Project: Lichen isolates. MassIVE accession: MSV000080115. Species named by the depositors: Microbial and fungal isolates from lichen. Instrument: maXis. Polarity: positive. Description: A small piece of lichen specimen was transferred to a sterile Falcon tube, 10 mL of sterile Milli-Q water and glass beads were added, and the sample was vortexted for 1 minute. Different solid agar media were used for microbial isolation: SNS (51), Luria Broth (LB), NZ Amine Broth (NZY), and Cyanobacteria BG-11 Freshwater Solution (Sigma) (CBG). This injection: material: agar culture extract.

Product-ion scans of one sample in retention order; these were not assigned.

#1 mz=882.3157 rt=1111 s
(880.770 95)
(867.242 104)
(824.680 86)
(804.578 111)
(753.602 93)
(712.480 100)
(659.016 113)
(646.353 186)
(645.348 705)
(591.024 98)
(571.393 88)
(524.479 102)
(523.489 166)
(489.380 86)
(478.161 88)
(461.255 122)
(456.320 93)
(449.339 84)
(447.279 111)
(446.274 84)
(444.297 91)
(436.294 134)
(434.227 84)
(365.098 84)
(299.256 125)
(286.040 86)
(277.107 84)
(257.225 131)
(224.178 104)
(218.109 122)
(217.105 1000)
(207.205 107)
(185.993 120)
(123.055 84)
(122.025 100)
(117.068 98)

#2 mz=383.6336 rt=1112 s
(381.293 726)
(381.123 425)
(372.146 340)
(368.343 443)
(367.338 1000)
(366.369 340)
(344.273 443)
(340.355 340)
(335.870 387)
(325.201 462)
(316.265 434)
(277.177 462)
(272.149 575)
(268.857 368)
(259.255 490)
(255.210 396)
(233.231 387)
(232.830 462)
(227.177 462)
(201.158 377)
(200.169 490)
(191.129 406)
(185.131 396)
(175.158 481)
(173.131 387)
(155.042 594)
(137.159 490)
(133.100 443)
(131.088 462)
(126.975 396)
(117.980 359)
(96.092 406)
(77.991 330)

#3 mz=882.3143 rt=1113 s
(882.303 115)
(729.677 112)
(716.607 112)
(712.501 106)
(711.557 141)
(646.351 585)
(645.347 1000)
(640.517 112)
(608.908 135)
(542.507 115)
(524.462 121)
(523.470 126)
(515.398 153)
(465.306 106)
(450.301 112)
(433.349 118)
(428.228 129)
(413.293 132)
(405.147 132)
(403.255 115)
(369.338 132)
(339.292 115)
(300.269 132)
(299.255 412)
(299.145 118)
(259.169 165)
(245.240 126)
(218.109 209)
(217.105 765)
(208.226 109)
(184.149 112)
(174.974 109)
(137.091 106)
(128.957 144)
(106.953 118)
(74.057 176)

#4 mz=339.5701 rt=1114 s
(337.284 824)
(337.132 754)
(337.093 649)
(296.270 421)
(283.245 737)
(281.319 719)
(236.977 807)
(179.149 947)
(142.996 1000)
(124.102 877)

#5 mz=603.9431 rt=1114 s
(601.596 394)
(601.541 525)
(601.467 566)
(601.428 263)
(601.336 566)
(591.489 444)
(589.497 394)
(585.630 424)
(585.543 363)
(584.998 313)
(556.230 363)
(547.374 485)
(545.416 363)
(543.490 394)
(519.027 374)
(501.568 424)
(499.378 455)
(475.307 384)
(465.002 384)
(430.281 384)
(411.265 424)
(371.238 434)
(331.202 384)
(244.163 404)
(243.936 444)
(243.092 444)
(209.160 363)
(189.164 374)
(173.080 1000)
(172.946 404)
(165.163 535)
(117.956 384)

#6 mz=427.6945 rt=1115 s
(427.694 672)
(425.323 422)
(425.285 578)
(425.218 688)
(423.250 625)
(387.766 719)
(385.179 625)
(371.172 672)
(368.315 703)
(362.174 578)
(339.978 812)
(326.127 750)
(322.816 578)
(321.167 703)
(320.892 625)
(313.082 641)
(262.711 1000)
(259.249 578)
(256.078 703)
(254.276 594)
(253.259 578)
(249.037 860)
(241.130 735)
(235.256 578)
(211.092 578)
(209.903 594)
(155.072 890)
(149.047 672)
(129.986 594)
(109.101 719)

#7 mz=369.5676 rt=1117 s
(367.372 1000)
(367.285 338)
(367.230 500)
(367.174 437)
(324.326 462)
(301.217 613)
(287.142 550)
(281.867 600)
(228.215 487)
(217.104 513)
(200.127 575)
(194.164 625)
(149.134 500)
(129.087 462)

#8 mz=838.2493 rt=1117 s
(823.802 273)
(807.738 331)
(795.829 295)
(791.166 281)
(751.519 288)
(735.473 324)
(720.448 496)
(684.437 374)
(619.020 316)
(595.348 281)
(542.364 288)
(536.546 273)
(518.389 288)
(457.303 338)
(455.327 712)
(455.273 698)
(447.213 338)
(446.103 324)
(439.117 352)
(436.428 324)
(434.099 345)
(423.377 388)
(408.304 467)
(369.274 338)
(343.089 309)
(334.294 331)
(323.134 302)
(309.169 302)
(296.129 273)
(291.168 316)
(283.138 273)
(266.176 281)
(221.172 1000)
(220.163 295)
(173.077 640)
(165.050 295)

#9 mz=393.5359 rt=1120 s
(391.241 245)
(391.193 325)
(372.208 570)
(362.165 325)
(355.172 265)
(349.182 391)
(332.179 272)
(331.240 305)
(331.175 1000)
(328.188 331)
(317.287 318)
(313.169 874)
(312.159 358)
(305.244 285)
(261.144 245)
(249.108 258)
(234.206 245)
(233.147 265)
(206.122 291)
(201.044 252)
(191.992 258)
(189.968 291)
(185.991 378)
(185.010 311)
(174.994 523)
(173.012 278)
(170.992 252)
(166.997 258)
(159.032 265)
(147.012 252)
(143.978 278)
(141.007 298)
(140.003 391)
(121.067 331)
(116.972 265)
(109.069 364)

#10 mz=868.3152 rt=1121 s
(865.740 437)
(864.689 479)
(839.052 395)
(825.153 336)
(783.632 319)
(758.716 319)
(588.847 370)
(530.413 345)
(523.469 580)
(517.303 403)
(487.399 370)
(481.372 487)
(453.254 345)
(449.376 538)
(449.302 345)
(444.818 336)
(441.372 387)
(441.296 1000)
(418.202 403)
(409.310 529)
(408.311 462)
(386.389 370)
(377.307 328)
(375.182 319)
(305.163 487)
(300.265 420)
(299.258 319)
(274.237 437)
(267.124 403)
(236.162 395)
(221.167 336)
(217.097 336)
(210.999 345)
(166.127 353)
(164.105 319)
(99.918 353)

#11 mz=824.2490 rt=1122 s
(822.681 321)
(822.609 755)
(822.575 349)
(822.434 387)
(821.571 415)
(820.444 368)
(813.591 330)
(803.330 377)
(763.690 434)
(753.944 368)
(740.343 340)
(735.500 349)
(717.115 349)
(657.359 349)
(573.460 330)
(485.335 340)
(477.347 340)
(441.296 1000)
(408.313 811)
(403.266 425)
(386.172 349)
(375.252 377)
(360.270 349)
(343.138 340)
(326.949 406)
(293.203 330)
(266.177 415)
(254.246 425)
(251.178 340)
(249.170 839)
(233.025 406)
(231.948 387)
(222.184 330)
(199.001 359)
(178.123 472)
(175.135 330)

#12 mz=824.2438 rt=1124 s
(822.357 560)
(821.798 533)
(821.664 546)
(821.596 787)
(821.022 560)
(805.578 520)
(781.636 546)
(765.032 546)
(761.553 533)
(760.505 587)
(735.908 560)
(652.235 733)
(585.497 626)
(576.052 533)
(486.249 533)
(442.301 573)
(441.299 800)
(419.244 613)
(409.310 640)
(408.303 653)
(377.268 600)
(325.265 533)
(325.229 1000)
(324.881 733)
(301.203 560)
(293.289 533)
(279.120 787)
(276.944 507)
(252.163 653)
(247.137 520)
(235.166 626)
(231.177 760)
(222.200 533)
(214.143 533)
(210.124 507)
(167.980 546)

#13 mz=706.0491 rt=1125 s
(703.546 399)
(703.454 391)
(702.509 434)
(695.388 294)
(672.304 294)
(622.135 287)
(610.783 273)
(564.508 280)
(563.504 797)
(562.485 294)
(561.485 1000)
(539.076 280)
(517.199 448)
(466.346 532)
(442.333 273)
(430.195 280)
(389.248 294)
(371.104 287)
(370.272 273)
(356.085 301)
(333.294 308)
(302.153 287)
(289.117 273)
(285.011 322)
(261.103 413)
(257.151 273)
(255.288 287)
(249.180 287)
(224.838 426)
(171.115 342)
(149.135 287)
(149.096 342)
(146.111 413)
(137.131 280)
(101.057 301)
(59.986 391)

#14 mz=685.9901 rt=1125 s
(684.449 138)
(683.526 118)
(671.624 83)
(670.534 87)
(635.359 91)
(630.601 89)
(550.490 136)
(549.491 1000)
(547.472 165)
(547.004 89)
(511.478 97)
(435.273 95)
(377.307 89)
(372.119 97)
(353.761 114)
(337.144 85)
(326.285 93)
(325.268 93)
(320.307 85)
(311.281 118)
(285.082 81)
(283.180 83)
(282.294 91)
(281.262 81)
(268.276 87)
(265.202 97)
(250.133 89)
(235.099 89)
(225.229 101)
(218.117 99)
(217.105 266)
(214.131 103)
(197.156 89)
(185.137 91)
(109.104 99)
(46.955 112)

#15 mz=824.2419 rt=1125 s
(822.594 578)
(821.597 1000)
(820.639 400)
(819.620 400)
(811.796 511)
(807.646 400)
(763.426 467)
(759.748 400)
(691.537 400)
(687.363 500)
(663.466 422)
(659.265 411)
(658.463 467)
(541.342 400)
(522.493 489)
(498.286 456)
(497.225 400)
(456.334 511)
(441.304 456)
(419.313 500)
(413.419 389)
(413.229 556)
(408.339 600)
(407.335 478)
(407.208 411)
(375.319 411)
(369.170 422)
(362.310 533)
(317.266 445)
(300.260 400)
(299.255 456)
(292.214 533)
(270.156 667)
(261.106 445)
(233.178 433)
(218.103 456)

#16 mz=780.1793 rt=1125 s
(778.550 1000)
(777.547 961)
(768.553 436)
(764.537 376)
(757.348 386)
(750.132 376)
(698.324 485)
(692.469 465)
(664.517 495)
(653.521 455)
(625.459 386)
(624.623 446)
(592.276 386)
(533.542 426)
(523.325 416)
(486.293 554)
(481.265 396)
(469.341 534)
(455.272 376)
(441.154 376)
(428.489 515)
(408.152 386)
(387.179 436)
(365.133 386)
(363.189 534)
(362.310 515)
(361.156 366)
(347.280 446)
(329.870 455)
(315.154 376)
(313.303 455)
(217.105 406)
(185.062 475)
(162.903 406)
(146.126 485)
(137.110 485)

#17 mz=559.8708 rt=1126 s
(558.361 237)
(557.463 1000)
(557.386 333)
(540.439 342)
(527.343 333)
(513.428 412)
(490.593 307)
(461.760 570)
(458.368 316)
(439.680 386)
(438.725 342)
(437.027 307)
(407.285 439)
(389.884 377)
(389.366 404)
(378.862 474)
(372.891 307)
(371.191 412)
(371.160 369)
(345.158 412)
(335.251 342)
(301.213 316)
(246.112 456)
(237.129 325)
(236.149 369)
(217.099 377)
(204.151 430)
(191.160 333)
(188.026 342)
(173.080 570)

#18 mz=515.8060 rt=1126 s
(514.262 544)
(513.419 470)
(513.371 485)
(513.332 676)
(512.381 647)
(502.460 632)
(497.212 514)
(496.365 573)
(494.492 588)
(476.272 691)
(458.291 514)
(398.217 544)
(389.303 838)
(367.223 750)
(365.243 544)
(323.237 853)
(303.234 368)
(241.187 588)
(226.183 897)
(217.102 632)
(207.098 1000)
(192.152 603)
(76.086 662)

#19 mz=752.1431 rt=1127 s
(750.615 76)
(750.504 237)
(750.441 95)
(749.502 1000)
(739.697 71)
(738.577 96)
(709.370 83)
(682.503 86)
(628.192 80)
(585.818 71)
(497.311 96)
(495.301 78)
(475.324 80)
(441.295 113)
(413.292 635)
(396.286 109)
(395.282 85)
(389.267 86)
(385.195 99)
(367.172 71)
(339.254 93)
(337.205 78)
(311.274 75)
(281.218 73)
(273.192 71)
(270.129 111)
(269.247 71)
(233.225 103)
(217.101 71)
(217.057 80)
(171.127 99)
(159.064 99)
(145.046 159)
(136.851 70)
(134.860 76)
(123.121 75)

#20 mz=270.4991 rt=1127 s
(268.166 521)
(251.140 1000)
(249.923 521)
(241.171 938)
(234.147 750)
(195.144 896)
(172.081 917)
(123.080 792)

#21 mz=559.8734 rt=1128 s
(558.358 567)
(558.304 434)
(557.578 717)
(557.489 734)
(557.392 617)
(557.359 934)
(557.324 400)
(556.389 734)
(539.462 684)
(528.388 634)
(525.456 583)
(520.383 583)
(513.354 634)
(499.359 833)
(476.426 684)
(471.286 684)
(466.474 600)
(409.374 650)
(400.307 583)
(389.255 717)
(340.795 634)
(321.318 634)
(262.261 983)
(217.101 684)
(193.109 617)
(173.095 884)
(149.134 1000)
(124.091 600)

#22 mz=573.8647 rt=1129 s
(571.475 351)
(571.428 584)
(571.334 922)
(570.011 519)
(552.488 506)
(550.563 546)
(546.179 494)
(485.331 506)
(474.422 454)
(455.182 494)
(444.397 558)
(432.309 468)
(421.247 1000)
(413.280 454)
(396.245 597)
(395.280 663)
(378.857 650)
(369.088 610)
(331.265 597)
(325.249 571)
(307.152 506)
(276.103 533)
(275.102 481)
(253.254 468)
(247.837 948)
(222.805 494)
(185.123 546)
(173.076 740)
(139.153 650)
(119.093 454)

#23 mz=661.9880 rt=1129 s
(645.593 396)
(630.602 531)
(609.400 396)
(601.514 427)
(586.300 448)
(545.393 469)
(533.054 448)
(525.475 396)
(524.474 1000)
(523.478 625)
(495.267 791)
(494.238 406)
(491.041 396)
(478.413 521)
(461.250 448)
(460.225 427)
(452.757 417)
(431.313 427)
(383.448 437)
(341.408 417)
(338.302 552)
(336.227 417)
(291.176 458)
(268.258 427)
(242.132 396)
(236.987 458)
(217.104 458)
(215.148 417)
(213.063 521)
(206.019 521)
(175.132 479)
(173.080 552)
(169.057 604)
(167.081 427)
(153.150 396)
(125.132 500)

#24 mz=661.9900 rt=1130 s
(659.540 395)
(659.484 439)
(659.420 458)
(658.426 376)
(658.380 242)
(658.012 267)
(643.568 248)
(617.446 267)
(615.447 248)
(604.460 331)
(577.445 255)
(525.483 299)
(524.465 325)
(523.469 1000)
(520.846 287)
(498.258 242)
(489.407 255)
(442.294 236)
(439.213 255)
(437.387 274)
(401.259 306)
(377.136 248)
(317.213 274)
(301.143 299)
(290.128 280)
(265.256 325)
(261.130 280)
(249.038 293)
(243.127 299)
(217.137 357)
(217.109 344)
(181.155 236)
(173.080 287)
(161.133 382)
(141.096 293)
(109.107 306)

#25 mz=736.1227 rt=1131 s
(734.531 613)
(734.472 838)
(719.536 950)
(712.982 550)
(587.900 513)
(584.384 575)
(570.367 513)
(563.215 550)
(442.290 800)
(441.294 725)
(417.294 513)
(416.323 613)
(415.292 838)
(402.292 875)
(396.278 563)
(395.280 1000)
(388.278 563)
(387.776 563)
(378.291 625)
(331.128 700)
(325.323 538)
(325.102 588)
(300.080 513)
(292.301 575)
(259.170 625)
(233.241 812)
(221.228 525)
(218.108 713)
(207.183 525)
(193.140 663)
(187.113 588)
(185.986 613)
(173.077 663)
(153.162 525)
(137.056 525)
(97.102 713)

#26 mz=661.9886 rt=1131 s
(659.646 400)
(659.506 411)
(657.364 484)
(644.608 442)
(644.502 389)
(641.576 411)
(620.798 421)
(619.500 400)
(616.451 453)
(580.979 505)
(573.412 400)
(560.895 537)
(524.473 631)
(523.472 1000)
(521.477 431)
(511.364 526)
(495.268 411)
(445.988 400)
(442.296 421)
(361.264 411)
(334.161 453)
(323.247 411)
(309.279 411)
(300.135 421)
(292.162 389)
(277.914 421)
(275.280 505)
(269.779 642)
(264.259 421)
(194.122 411)
(183.988 442)
(173.074 884)
(156.181 463)
(130.056 558)
(111.047 463)
(54.898 400)

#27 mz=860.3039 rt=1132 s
(857.740 49)
(838.775 47)
(799.590 42)
(766.610 40)
(751.531 65)
(688.660 42)
(686.547 43)
(638.350 42)
(485.353 57)
(471.320 45)
(447.270 61)
(443.299 77)
(442.352 47)
(442.303 322)
(441.298 1000)
(441.157 90)
(429.155 50)
(420.372 48)
(417.452 45)
(400.212 41)
(400.052 43)
(389.318 51)
(366.730 53)
(343.994 56)
(337.106 49)
(333.198 42)
(316.155 84)
(295.196 59)
(285.240 43)
(285.017 43)
(261.141 52)
(243.171 56)
(231.206 41)
(184.893 54)
(153.175 54)
(117.050 48)

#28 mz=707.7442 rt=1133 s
(706.134 100)
(705.478 1000)
(704.532 81)
(655.575 89)
(579.474 87)
(566.507 79)
(564.505 162)
(563.497 153)
(561.503 89)
(549.821 83)
(494.995 81)
(481.364 91)
(473.266 79)
(472.890 85)
(461.328 77)
(458.925 94)
(447.334 85)
(441.295 79)
(421.221 87)
(405.255 100)
(331.682 91)
(313.269 100)
(302.674 94)
(293.169 83)
(291.190 83)
(287.016 125)
(263.048 111)
(256.299 94)
(233.168 91)
(219.211 100)
(210.080 81)
(197.857 83)
(175.133 102)
(137.136 98)
(120.965 77)

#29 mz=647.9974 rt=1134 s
(646.166 495)
(645.595 1000)
(645.539 412)
(645.496 712)
(644.615 412)
(644.054 485)
(629.472 505)
(585.415 577)
(585.381 412)
(578.786 598)
(570.361 454)
(510.349 495)
(482.527 454)
(482.378 505)
(477.849 371)
(455.323 371)
(446.653 485)
(429.160 381)
(427.287 381)
(422.873 402)
(394.198 474)
(384.260 454)
(368.386 402)
(367.177 433)
(357.362 485)
(351.825 567)
(337.363 454)
(333.166 495)
(306.749 474)
(283.270 516)
(267.120 516)
(249.130 392)
(235.132 381)
(217.106 959)
(200.052 381)

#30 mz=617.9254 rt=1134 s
(615.450 233)
(615.397 264)
(615.129 276)
(603.576 227)
(579.011 276)
(569.457 252)
(561.363 215)
(561.122 282)
(559.498 288)
(559.422 295)
(559.126 215)
(496.054 258)
(469.288 387)
(456.717 288)
(441.321 282)
(432.199 405)
(402.808 227)
(357.069 245)
(339.292 276)
(294.688 270)
(284.232 239)
(218.106 466)
(217.103 374)
(213.218 227)
(178.137 337)
(173.080 1000)
(71.892 252)
